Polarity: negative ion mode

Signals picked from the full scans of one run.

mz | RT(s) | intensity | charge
112.980 | 619 | 7.1e0 | -
126.936 | 619 | 5.1e0 | -
118.927 | 620 | 1.5e1 | -
173.868 | 620 | 1.1e1 | -
208.820 | 620 | 5.1e0 | -
339.203 | 620 | 1.6e1 | -
151.875 | 620 | 6.1e0 | -
143.985 | 621 | 4.1e0 | -
162.977 | 621 | 1.4e1 | -
146.937 | 621 | 1.3e1 | -
177.845 | 621 | 7.4e0 | -
188.848 | 621 | 6.0e0 | -
102.947 | 622 | 2.8e1 | -
162.835 | 622 | 2.1e1 | -
200.852 | 622 | 5.0e0 | -
249.149 | 623 | 1.6e1 | -
103.918 | 623 | 1.2e1 | -
159.873 | 623 | 1.0e1 | -
137.007 | 623 | 4.1e1 | -
197.805 | 623 | 2.9e1 | -
114.932 | 623 | 1.3e1 | -
145.929 | 625 | 1.7e1 | -
117.927 | 625 | 2.9e1 | -
134.892 | 625 | 2.0e1 | -
168.832 | 625 | 1.4e1 | -
134.989 | 626 | 1.3e1 | -
405.262 | 626 | 1.9e1 | -
168.838 | 626 | 9.9e0 | -
150.911 | 626 | 6.1e0 | -
339.194 | 627 | 1.4e1 | -
215.865 | 627 | 7.1e0 | -
688.508 | 627 | 2.0e0 | -
127.868 | 627 | 2.5e1 | -
125.925 | 627 | 1.7e1 | -
151.873 | 627 | 6.1e0 | -
162.838 | 628 | 2.4e1 | -
159.866 | 628 | 1.5e1 | -
145.932 | 628 | 9.1e0 | -
126.928 | 629 | 3.0e0 | -
117.924 | 629 | 2.3e1 | -
177.845 | 629 | 1.1e1 | -
135.894 | 629 | 6.1e0 | -
125.871 | 630 | 3.5e1 | -
134.986 | 630 | 1.2e1 | -
174.831 | 630 | 8.1e0 | -
102.948 | 630 | 2.0e1 | -
159.862 | 630 | 1.0e1 | -
187.975 | 630 | 9.1e0 | -
218.864 | 631 | 5.8e0 | -
101.920 | 631 | 3.5e0 | -
112.985 | 632 | 1.1e1 | -
174.877 | 632 | 6.1e0 | -
125.928 | 633 | 1.3e1 | -
199.799 | 633 | 1.7e1 | -
163.860 | 633 | 1.2e1 | -
162.980 | 634 | 1.4e1 | -
143.989 | 634 | 5.1e0 | -
178.973 | 634 | 1.0e1 | -
125.875 | 635 | 3.6e1 | -
146.931 | 635 | 1.3e1 | -
118.997 | 635 | 1.0e1 | -
206.968 | 635 | 1.7e1 | -
447.968 | 635 | 1.3e1 | -
143.860 | 635 | 7.1e0 | -
117.928 | 636 | 2.7e1 | -
406.271 | 636 | 6.1e0 | -
153.865 | 636 | 5.1e0 | -
160.843 | 636 | 3.1e1 | -
102.948 | 636 | 2.2e1 | -
114.931 | 636 | 1.3e1 | -
100.932 | 637 | 2.8e1 | -
134.893 | 637 | 1.8e1 | -
179.838 | 637 | 1.1e1 | -
112.978 | 637 | 9.3e0 | -
419.972 | 637 | 7.8e0 | -
197.804 | 638 | 2.7e1 | -
162.973 | 638 | 1.2e1 | -
206.920 | 638 | 3.0e0 | -
265.140 | 639 | 1.2e1 | -
127.868 | 639 | 2.7e1 | -
206.974 | 639 | 1.6e1 | -
174.833 | 640 | 1.1e1 | -
168.835 | 640 | 1.1e1 | -
324.754 | 640 | 3.0e0 | -
175.866 | 640 | 3.0e0 | -
162.839 | 640 | 3.2e1 | -
117.930 | 640 | 2.5e1 | -
160.838 | 640 | 2.2e1 | -
118.923 | 640 | 9.3e0 | -
170.836 | 641 | 2.2e1 | -
141.868 | 641 | 1.4e1 | -
114.935 | 641 | 1.3e1 | -
146.942 | 641 | 9.1e0 | -
172.876 | 641 | 9.1e0 | -
144.918 | 641 | 7.1e0 | -
122.894 | 641 | 7.1e0 | -
249.146 | 641 | 5.1e0 | -
197.807 | 642 | 3.7e1 | -
134.894 | 642 | 2.1e1 | -
379.203 | 642 | 5.1e0 | -
